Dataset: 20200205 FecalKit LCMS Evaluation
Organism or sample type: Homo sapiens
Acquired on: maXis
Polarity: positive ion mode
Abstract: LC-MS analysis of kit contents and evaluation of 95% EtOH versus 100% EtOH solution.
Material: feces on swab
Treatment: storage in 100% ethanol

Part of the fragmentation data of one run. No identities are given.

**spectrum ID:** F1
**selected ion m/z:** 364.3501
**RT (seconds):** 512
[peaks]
95.0554=2%
109.0717=2%
119.0553=2%
123.0556=2%
137.0746=1%
154.1001=2%
182.1361=2%
191.0496=2%
193.0619=3%
196.1564=3%
224.1848=2%
240.2493=2%
255.1965=2%
296.3192=4%
297.3210=2%
349.3157=2%
362.3325=22%
364.3475=100%

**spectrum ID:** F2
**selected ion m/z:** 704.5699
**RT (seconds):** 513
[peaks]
240.2511=2%
252.2534=10%
253.2587=2%
270.2669=13%
271.2683=3%
272.2439=5%
506.4895=4%
524.5002=45%
525.5058=15%
526.5055=3%
542.5123=100%
543.5169=38%
544.5173=7%
704.5651=3%

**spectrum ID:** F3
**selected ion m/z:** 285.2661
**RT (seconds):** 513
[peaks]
85.0698=7%
89.0294=6%
95.0571=3%
103.0466=4%
109.0756=2%
113.1071=2%
115.0493=2%
139.0856=3%
173.1328=3%
187.1520=2%
220.1994=2%
257.2332=100%
258.2389=21%
275.2472=8%
285.2679=48%

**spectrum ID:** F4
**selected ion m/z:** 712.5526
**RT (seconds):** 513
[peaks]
121.0742=4%
158.0597=5%
191.1237=4%
215.1619=5%
229.1442=4%
305.1578=5%
321.2452=7%
339.2593=12%
340.2612=6%
357.2721=4%
412.2753=5%
414.2928=100%
415.2976=32%
416.3053=5%
554.5148=5%
693.5665=4%
694.5411=8%
710.5289=5%

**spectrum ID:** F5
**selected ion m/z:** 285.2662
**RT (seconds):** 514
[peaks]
83.0543=3%
85.0703=2%
89.0296=3%
97.0352=2%
103.0460=3%
153.1045=2%
257.2328=100%
258.2366=13%
275.2456=8%
285.2671=32%

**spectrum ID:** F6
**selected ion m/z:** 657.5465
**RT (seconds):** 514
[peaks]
135.0923=3%
147.0919=5%
149.1103=4%
195.1215=3%
201.1448=5%
215.1611=6%
243.1940=4%
247.1534=4%
247.2282=3%
261.1701=4%
265.2409=5%
283.2511=29%
284.2533=6%
339.2581=4%
357.2706=100%
358.2741=26%
359.2772=5%
655.4919=4%

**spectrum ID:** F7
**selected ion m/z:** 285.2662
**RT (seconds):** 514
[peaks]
83.0540=2%
85.0710=4%
89.0282=3%
97.0366=2%
97.0708=3%
101.0323=2%
103.0476=5%
135.0910=2%
159.1147=2%
257.2336=100%
258.2366=13%
275.2454=10%
276.2496=2%
285.2663=36%

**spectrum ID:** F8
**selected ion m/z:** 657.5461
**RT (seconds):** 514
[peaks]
135.0912=3%
147.0932=4%
149.1101=3%
161.1118=2%
175.1269=2%
201.1459=4%
215.1614=4%
247.1559=2%
247.2247=3%
261.1726=4%
265.2395=4%
283.2499=29%
284.2554=5%
357.2701=100%
358.2731=23%
359.2811=2%
655.4871=5%

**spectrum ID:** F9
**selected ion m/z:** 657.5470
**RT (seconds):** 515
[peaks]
135.0934=3%
149.1094=4%
163.1266=3%
175.1259=3%
201.1445=3%
215.1643=4%
247.2260=3%
261.1721=5%
265.2378=6%
283.2506=26%
284.2502=7%
299.2430=3%
339.2591=3%
357.2704=100%
358.2733=22%
359.2753=3%
654.4783=5%
655.4860=8%

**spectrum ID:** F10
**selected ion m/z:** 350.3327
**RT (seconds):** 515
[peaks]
86.0644=3%
106.0389=1%
112.0488=1%
121.0764=1%
123.0154=1%
140.0821=1%
182.1277=1%
235.0876=1%
263.1151=1%
279.0064=1%
280.2468=1%
282.2994=1%
291.1421=2%
293.1125=1%
348.1415=1%
348.1826=1%
348.3173=18%
350.3325=100%

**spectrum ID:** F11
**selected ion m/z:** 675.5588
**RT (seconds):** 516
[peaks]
121.0731=5%
135.0917=5%
149.1107=5%
201.1487=5%
203.1620=4%
215.1622=10%
221.1355=6%
243.1937=6%
247.1535=5%
281.2347=5%
283.2482=13%
299.2442=7%
355.2586=6%
357.2703=100%
358.2734=23%
359.2783=8%
373.2637=6%
673.5159=6%

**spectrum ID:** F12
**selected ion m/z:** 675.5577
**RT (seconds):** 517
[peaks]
133.0770=3%
147.0930=4%
149.1080=3%
187.1262=3%
195.1202=3%
215.1621=5%
221.1394=3%
247.1551=4%
275.1887=3%
281.2341=5%
283.2496=13%
284.2557=4%
339.2550=6%
355.2537=4%
357.2696=100%
358.2757=26%
359.2766=4%
639.5372=4%

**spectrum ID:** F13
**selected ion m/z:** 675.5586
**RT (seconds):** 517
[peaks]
119.0589=4%
133.0757=4%
135.0942=4%
147.0931=3%
149.1100=4%
175.1257=4%
215.1636=4%
243.1932=4%
247.1556=4%
265.2412=4%
283.2498=16%
284.2545=4%
321.2436=4%
339.2604=7%
355.2529=4%
357.2706=100%
358.2731=29%
673.4979=5%

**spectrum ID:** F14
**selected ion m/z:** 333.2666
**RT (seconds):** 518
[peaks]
81.0039=4%
83.0544=7%
99.0146=6%
119.0613=10%
123.0917=9%
124.0283=5%
187.0933=4%
191.0531=5%
193.0736=5%
209.1564=5%
212.2177=4%
235.0801=5%
239.1886=4%
275.1112=5%
276.1183=5%
282.0473=4%
312.1757=5%
333.2661=100%

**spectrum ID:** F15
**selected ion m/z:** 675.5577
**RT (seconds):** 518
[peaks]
81.0384=3%
161.1079=3%
163.1231=3%
195.1192=4%
221.1376=5%
247.1511=3%
261.1658=3%
265.2377=3%
281.2345=3%
283.2498=15%
299.2494=3%
339.2650=4%
355.2527=4%
357.2702=100%
358.2748=24%
359.2731=4%
373.2608=2%
673.5036=5%

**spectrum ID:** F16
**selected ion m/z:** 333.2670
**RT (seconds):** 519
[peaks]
77.0065=22%
83.0559=12%
91.0246=18%
93.0412=11%
98.0335=12%
115.0079=11%
139.0499=11%
180.9916=12%
202.8380=14%
219.1292=12%
221.0672=11%
275.1095=19%
277.1606=12%
279.1435=12%
304.9466=12%
306.3000=11%
331.1441=19%
333.2658=100%

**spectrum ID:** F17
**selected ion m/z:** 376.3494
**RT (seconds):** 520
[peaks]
79.0192=1%
81.0374=1%
86.0655=3%
87.0697=1%
99.0162=1%
112.0475=2%
113.1043=1%
123.0523=1%
131.0675=1%
203.1605=1%
209.1186=1%
236.1682=1%
305.1277=1%
308.2890=1%
319.1383=1%
333.1499=1%
374.3325=2%
376.3495=100%

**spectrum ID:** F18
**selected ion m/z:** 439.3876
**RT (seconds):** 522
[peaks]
81.0387=21%
109.0749=22%
119.0597=32%
123.0902=28%
135.0917=28%
147.0951=25%
149.1125=26%
161.1093=42%
163.1254=25%
203.1621=27%
205.1763=24%
219.1644=22%
219.1973=46%
231.1962=39%
271.2322=21%
437.1664=23%
437.2054=35%
439.3828=100%

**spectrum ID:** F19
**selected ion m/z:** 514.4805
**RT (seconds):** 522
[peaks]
83.0555=5%
142.0009=42%
142.9142=17%
212.2206=7%
224.2192=29%
242.2333=37%
243.2383=10%
260.2462=7%
272.2452=15%
282.2688=7%
316.2516=8%
448.4498=6%
478.4525=8%
496.4704=100%
497.4711=35%
512.3793=9%
512.4444=5%
514.4819=96%

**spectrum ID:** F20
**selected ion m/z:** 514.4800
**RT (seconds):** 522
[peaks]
81.0382=4%
83.0540=3%
95.0563=5%
142.0026=36%
142.9131=11%
224.2211=14%
242.2316=19%
243.2368=4%
271.2671=3%
272.2395=5%
282.2668=4%
478.4537=3%
496.4696=100%
497.4742=33%
498.4723=7%
511.4529=3%
512.3894=3%
514.4804=85%

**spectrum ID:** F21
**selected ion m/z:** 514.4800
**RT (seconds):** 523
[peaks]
81.0383=5%
83.0547=4%
95.0549=4%
123.0165=4%
142.0022=25%
142.9160=6%
212.2173=6%
224.2189=17%
242.2335=24%
243.2361=6%
260.2510=3%
272.2435=10%
478.4580=9%
479.4607=3%
496.4677=100%
497.4714=30%
498.4744=6%
514.4777=76%

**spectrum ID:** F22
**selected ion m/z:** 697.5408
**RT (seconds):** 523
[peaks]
121.0765=1%
158.0609=1%
159.0950=1%
187.1269=1%
201.1435=1%
227.1256=1%
264.2529=4%
321.2338=1%
323.2416=6%
339.2495=1%
412.2783=5%
413.2800=2%
414.2942=5%
415.2990=1%
676.5598=1%
694.5457=2%
695.5226=8%
697.5397=100%

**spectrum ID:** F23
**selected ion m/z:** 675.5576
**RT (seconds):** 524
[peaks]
135.0921=3%
147.0941=3%
149.1094=2%
161.1112=3%
175.1276=3%
215.1631=3%
247.1558=4%
261.1707=4%
265.2402=4%
283.2508=24%
284.2544=6%
311.2627=3%
339.2588=9%
340.2628=3%
357.2702=100%
358.2736=29%
359.2763=4%
375.2809=7%

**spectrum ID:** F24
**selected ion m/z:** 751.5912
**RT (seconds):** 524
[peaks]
163.1250=4%
175.1254=5%
182.0343=4%
221.1361=3%
229.1806=3%
235.1520=3%
264.1200=8%
275.1887=5%
339.2581=5%
345.1586=10%
347.1711=12%
357.2690=100%
358.2733=23%
359.2855=11%
715.5689=4%
719.5204=3%
733.5807=5%
751.5884=3%

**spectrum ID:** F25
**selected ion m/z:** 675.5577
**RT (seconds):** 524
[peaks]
135.0926=3%
147.0931=3%
149.1097=3%
201.1464=3%
215.1634=4%
247.1536=3%
261.1710=5%
265.2383=4%
275.1875=3%
283.2509=25%
284.2554=4%
321.2472=3%
339.2585=10%
340.2625=3%
357.2705=100%
358.2735=27%
359.2768=3%
375.2812=7%

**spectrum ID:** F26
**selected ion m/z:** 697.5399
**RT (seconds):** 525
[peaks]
323.2457=5%
324.2477=1%
338.2437=1%
357.2735=1%
397.2643=1%
398.2689=1%
412.2808=1%
414.2932=2%
415.3028=1%
676.5652=1%
694.5356=2%
695.5262=6%
697.5400=100%

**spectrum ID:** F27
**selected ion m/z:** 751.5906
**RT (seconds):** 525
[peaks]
135.0920=3%
147.0956=3%
161.1105=3%
215.1626=3%
221.1350=4%
247.1525=6%
264.1196=4%
275.1912=3%
339.2585=9%
345.1565=6%
347.1733=6%
348.1760=3%
357.2699=100%
358.2733=31%
359.2864=10%
716.5806=3%
733.5845=3%
734.5828=3%

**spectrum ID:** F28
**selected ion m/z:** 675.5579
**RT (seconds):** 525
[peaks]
135.0925=3%
149.1096=3%
163.1264=3%
215.1621=3%
247.1528=3%
261.1716=4%
265.2385=4%
283.2504=26%
284.2540=5%
311.2607=3%
321.2454=3%
339.2574=10%
340.2630=4%
355.2538=3%
357.2702=100%
358.2729=29%
359.2774=4%
375.2821=8%

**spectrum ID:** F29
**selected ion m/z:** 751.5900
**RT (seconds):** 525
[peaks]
135.0912=5%
149.1097=4%
175.1266=3%
221.1375=4%
247.1550=3%
264.1185=3%
321.2499=3%
339.2582=5%
345.1558=7%
347.1736=11%
348.1779=4%
357.2696=100%
358.2736=37%
359.2845=12%
360.2881=4%
715.5645=9%
733.5809=4%
734.5780=3%

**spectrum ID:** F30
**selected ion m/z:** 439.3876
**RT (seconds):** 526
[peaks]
81.0376=16%
95.0555=23%
97.0726=17%
107.0568=17%
121.0740=21%
123.0901=19%
133.0775=16%
145.0786=13%
149.1095=23%
163.1286=13%
175.1295=17%
187.1307=13%
219.1929=22%
315.2583=13%
421.3755=36%
422.3815=16%
437.2152=15%
439.3852=100%

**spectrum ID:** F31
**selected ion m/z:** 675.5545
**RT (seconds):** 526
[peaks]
135.0928=4%
147.0936=3%
163.1259=4%
215.1624=5%
247.1540=4%
265.2373=5%
283.2502=21%
284.2537=4%
299.2469=9%
311.2640=3%
339.2576=7%
340.2630=4%
355.2536=9%
357.2701=100%
358.2726=25%
359.2798=4%
373.2648=4%
375.2809=8%

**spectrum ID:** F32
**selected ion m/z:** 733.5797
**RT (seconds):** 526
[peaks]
121.0769=4%
135.0914=4%
147.0950=5%
149.1098=7%
163.1276=7%
189.1441=5%
195.1191=7%
249.1685=4%
339.2577=9%
341.2715=5%
357.2694=100%
358.2744=31%
359.2843=33%
360.2887=8%
570.5445=5%
715.5741=15%
716.5651=8%
731.5282=4%

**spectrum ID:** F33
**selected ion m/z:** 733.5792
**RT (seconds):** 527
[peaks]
135.0923=7%
149.1092=7%
163.1261=5%
181.1025=4%
195.1196=5%
215.1630=3%
221.1371=4%
249.1712=4%
339.2597=7%
341.2722=5%
357.2701=100%
358.2733=24%
359.2846=27%
360.2890=8%
375.2821=7%
715.5657=19%
716.5720=9%
717.5760=4%

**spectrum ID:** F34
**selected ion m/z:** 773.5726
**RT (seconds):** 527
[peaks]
161.1071=2%
165.0686=1%
255.1974=2%
357.2683=6%
358.2732=3%
359.2883=2%
415.2751=26%
416.2809=5%
417.2779=2%
712.5925=3%
713.5884=1%
715.5755=2%
716.5714=2%
734.5821=3%
754.6061=2%
770.6072=1%
771.5575=3%
773.5715=100%

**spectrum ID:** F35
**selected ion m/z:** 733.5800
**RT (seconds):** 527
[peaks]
135.0927=5%
149.1100=5%
163.1260=4%
195.1182=5%
215.1610=3%
249.1702=3%
263.1853=3%
323.2617=3%
339.2574=5%
341.2726=5%
357.2693=100%
358.2738=24%
359.2856=31%
360.2894=7%
375.2846=5%
715.5684=17%
716.5726=9%
733.5757=3%

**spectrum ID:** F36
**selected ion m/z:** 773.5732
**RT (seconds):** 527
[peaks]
247.1564=1%
255.1960=1%
357.2714=7%
358.2740=3%
359.2805=2%
360.2884=1%
415.2749=17%
416.2808=4%
417.2765=2%
712.5831=3%
713.6005=2%
715.5707=1%
716.5705=2%
717.5824=2%
770.5893=1%
771.5599=2%
771.6230=1%
773.5704=100%

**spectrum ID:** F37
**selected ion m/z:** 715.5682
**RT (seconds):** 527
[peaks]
121.0746=7%
135.0917=13%
149.1105=7%
163.1275=8%
195.1170=12%
201.1432=7%
249.1690=7%
263.1891=6%
341.2745=7%
357.2694=100%
358.2752=25%
359.2853=44%
360.2886=12%
414.2935=30%
415.2942=8%
416.3108=8%
713.5394=6%
715.5700=71%

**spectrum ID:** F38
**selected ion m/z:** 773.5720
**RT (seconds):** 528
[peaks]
147.0937=2%
255.1953=2%
357.2725=5%
358.2710=2%
359.2854=2%
415.2743=26%
416.2772=4%
712.5915=3%
713.5973=2%
715.5747=2%
716.5720=2%
734.5591=1%
734.6035=1%
751.5972=1%
770.5901=3%
771.5382=3%
771.6008=1%
773.5714=100%

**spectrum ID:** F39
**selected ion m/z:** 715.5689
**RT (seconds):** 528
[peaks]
149.1097=16%
163.1254=12%
187.1298=11%
195.1201=17%
221.1368=11%
339.2575=19%
341.2725=16%
357.2703=100%
358.2686=20%
359.2843=48%
360.2884=13%
414.2952=34%
415.2970=17%
416.3074=31%
417.3072=12%
694.5715=13%
713.5524=15%
715.5674=85%

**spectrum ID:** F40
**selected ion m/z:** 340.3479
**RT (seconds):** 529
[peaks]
81.0378=2%
83.0548=5%
88.0463=5%
95.0556=5%
97.0721=5%
99.0873=3%
107.0565=5%
109.0725=4%
111.0525=3%
121.0741=3%
139.0849=3%
198.1658=2%
269.2886=3%
303.2941=4%
321.3027=12%
322.3062=5%
338.3325=57%
340.3478=100%

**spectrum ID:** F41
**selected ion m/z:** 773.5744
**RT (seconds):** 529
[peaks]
119.0589=3%
161.1093=2%
255.1971=5%
355.0635=2%
357.2714=5%
358.2702=3%
415.2745=20%
416.2791=6%
694.5840=2%
712.5867=4%
713.5885=4%
754.6021=2%
769.4954=2%
770.5209=2%
770.5926=3%
771.5437=4%
771.6081=3%
773.5743=100%

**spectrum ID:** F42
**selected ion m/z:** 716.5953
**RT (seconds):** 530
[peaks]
76.0064=4%
133.0760=5%
149.1084=7%
201.1452=5%
283.2483=7%
323.2633=14%
341.2740=19%
357.2658=14%
358.2717=5%
359.2789=5%
414.3007=11%
415.3012=6%
416.3100=100%
417.3143=32%
418.3163=7%
696.5826=4%
713.5421=4%
714.5339=6%

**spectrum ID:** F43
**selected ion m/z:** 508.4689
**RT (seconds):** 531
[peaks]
97.0731=9%
109.0733=10%
142.0026=41%
151.0507=16%
219.1919=9%
224.2223=24%
236.2224=100%
237.2237=28%
254.2314=9%
337.1907=10%
469.3237=9%
478.4482=10%
479.4631=13%
490.4623=67%
491.4602=19%
506.3978=12%
506.4614=10%
508.4736=69%

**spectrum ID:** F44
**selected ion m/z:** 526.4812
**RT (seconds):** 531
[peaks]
219.1936=4%
224.2215=32%
225.2307=6%
236.2211=100%
237.2246=25%
238.2292=4%
254.2367=19%
272.2438=5%
478.4597=8%
479.4591=6%
490.4597=33%
491.4613=9%
492.4703=4%
508.4706=56%
509.4694=19%
510.4823=5%
523.4798=7%
523.5967=4%

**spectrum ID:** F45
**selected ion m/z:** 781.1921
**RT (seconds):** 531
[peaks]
117.0655=3%
223.0457=4%
225.0245=5%
281.0381=4%
282.0336=6%
299.0434=6%
300.0526=4%
301.0487=4%
355.0626=7%
356.0599=4%
357.0611=5%
371.1019=7%
372.0956=11%
503.0993=4%
777.5761=4%
779.4899=4%
779.5705=4%
781.1891=100%

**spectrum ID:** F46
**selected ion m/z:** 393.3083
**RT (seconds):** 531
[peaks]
97.0715=2%
155.0645=2%
169.0263=2%
173.0742=2%
181.0645=2%
209.1113=7%
215.1241=4%
224.1391=3%
235.1185=3%
241.1411=3%
253.1422=7%
268.1674=30%
269.1725=6%
391.1972=2%
391.2375=3%
391.2798=2%
391.3564=7%
393.3085=100%

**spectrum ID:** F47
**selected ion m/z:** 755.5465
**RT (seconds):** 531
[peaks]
182.0364=40%
195.0439=35%
196.0541=7%
255.1942=10%
266.1353=43%
267.1396=12%
347.1736=100%
348.1779=20%
349.1825=12%
357.2704=17%
418.2614=38%
435.2682=8%
692.5635=15%
693.5674=11%
752.5839=16%
753.5288=9%
753.5960=16%
755.5450=30%

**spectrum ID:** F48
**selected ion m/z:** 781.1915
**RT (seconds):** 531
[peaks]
207.0128=8%
209.0111=8%
281.0382=4%
284.9993=6%
298.0757=5%
299.0509=7%
301.0495=4%
355.0594=5%
357.0557=6%
359.0231=5%
361.0146=4%
371.0873=5%
372.0926=5%
373.0869=8%
447.1158=6%
777.4932=5%
779.5387=7%
781.1905=100%

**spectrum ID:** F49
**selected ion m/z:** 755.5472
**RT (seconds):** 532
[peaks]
182.0347=34%
195.0423=22%
196.0456=8%
255.1939=18%
266.1359=17%
345.1550=29%
347.1721=100%
348.1792=16%
358.2734=14%
418.2639=36%
419.2675=15%
435.2678=9%
674.5491=8%
692.5592=17%
693.5659=8%
752.5696=12%
753.5812=23%
755.5436=17%

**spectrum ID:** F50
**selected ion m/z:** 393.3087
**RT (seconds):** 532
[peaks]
134.0624=5%
137.0330=5%
157.0782=14%
167.0658=7%
175.0883=5%
193.1018=7%
211.1311=8%
251.0764=7%
253.1444=13%
254.1536=7%
267.2062=6%
268.1700=23%
303.2234=9%
321.1695=5%
391.1905=15%
391.2732=11%
391.3637=10%
393.3073=100%

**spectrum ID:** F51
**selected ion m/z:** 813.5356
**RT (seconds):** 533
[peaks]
247.1535=1%
302.2378=1%
651.4645=1%
693.4880=1%
711.4939=4%
712.4949=1%
713.4977=2%
735.5150=1%
753.5161=5%
754.5250=2%
793.2751=1%
809.5999=1%
810.4262=1%
810.5144=1%
810.6059=1%
811.5526=2%
811.6130=2%
813.5352=100%

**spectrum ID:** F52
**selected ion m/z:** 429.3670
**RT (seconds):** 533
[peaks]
134.0013=4%
139.0512=4%
149.0720=9%
150.0773=5%
159.0585=5%
161.0750=4%
163.0920=14%
165.0693=55%
166.0718=17%
175.0881=5%
177.0708=5%
191.0846=5%
201.1101=9%
219.1231=7%
261.1697=4%
427.2240=5%
427.3511=7%
429.3673=100%

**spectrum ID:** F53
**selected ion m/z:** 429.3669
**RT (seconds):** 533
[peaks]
109.0727=4%
135.0579=5%
137.0706=5%
149.0731=10%
163.0902=10%
165.0698=71%
166.0743=9%
175.0928=5%
177.0694=10%
191.0870=8%
205.1033=4%
206.1088=3%
219.1206=6%
261.1729=3%
317.2365=4%
401.3409=3%
427.2345=4%
429.3676=100%

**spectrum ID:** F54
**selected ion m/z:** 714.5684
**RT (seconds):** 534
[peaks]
147.0926=4%
158.0574=4%
161.1115=5%
201.1449=5%
215.1610=5%
227.1616=4%
229.1774=4%
305.1584=4%
321.2473=7%
339.2589=11%
357.2693=4%
414.2946=100%
415.2971=34%
416.3097=14%
538.5198=4%
556.5348=4%
694.5782=6%
696.5585=7%

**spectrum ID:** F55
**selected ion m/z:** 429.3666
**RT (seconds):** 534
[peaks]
137.0716=1%
149.0718=5%
163.0888=6%
165.0696=43%
166.0732=4%
175.0908=3%
177.0695=6%
187.0923=2%
191.0879=6%
204.0928=2%
205.1046=5%
219.1223=4%
233.1383=2%
247.1531=1%
411.3579=2%
427.2254=2%
427.2989=1%
429.3668=100%

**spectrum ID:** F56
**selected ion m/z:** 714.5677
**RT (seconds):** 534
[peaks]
135.0931=4%
189.1429=4%
201.1491=4%
215.1637=5%
284.2836=4%
305.1620=6%
321.2449=6%
339.2598=10%
340.2639=5%
412.2788=4%
414.2944=100%
415.2975=26%
416.3081=10%
417.3061=4%
538.5167=9%
556.5303=10%
694.5759=4%
696.5568=5%

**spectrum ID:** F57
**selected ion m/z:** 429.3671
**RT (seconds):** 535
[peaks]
85.0704=2%
137.0718=2%
149.0724=4%
150.0744=1%
163.0902=6%
165.0695=43%
166.0738=4%
175.0902=2%
177.0709=10%
191.0863=4%
201.1134=1%
205.1047=8%
219.1199=3%
233.1399=2%
261.1712=2%
289.2045=2%
401.3343=2%
429.3676=100%

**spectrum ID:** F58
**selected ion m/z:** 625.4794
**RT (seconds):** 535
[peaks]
267.9250=3%
269.9236=2%
290.9138=2%
294.2285=4%
309.9388=3%
331.9407=3%
413.9697=3%
415.9686=2%
540.0043=5%
558.0126=3%
622.0301=100%
623.0322=22%
623.4631=11%
625.4814=41%

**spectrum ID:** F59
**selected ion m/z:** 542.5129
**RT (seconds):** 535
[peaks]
238.2364=5%
252.2535=15%
254.2348=4%
256.2492=10%
270.2670=18%
271.2687=4%
282.2648=7%
312.2777=4%
316.2541=5%
506.4907=14%
523.4730=7%
524.5026=53%
525.5049=20%
526.5059=4%
539.2797=3%
540.4457=5%
540.5298=3%
542.5116=100%

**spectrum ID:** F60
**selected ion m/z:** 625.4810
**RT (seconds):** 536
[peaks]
145.0376=3%
227.9088=3%
229.9044=3%
245.9210=3%
248.9012=3%
269.9234=3%
274.9195=3%
289.9311=3%
290.9136=3%
294.2317=4%
393.9650=3%
455.9800=3%
477.9807=5%
540.0079=8%
622.0298=100%
623.0324=22%
623.4637=9%
625.4796=44%
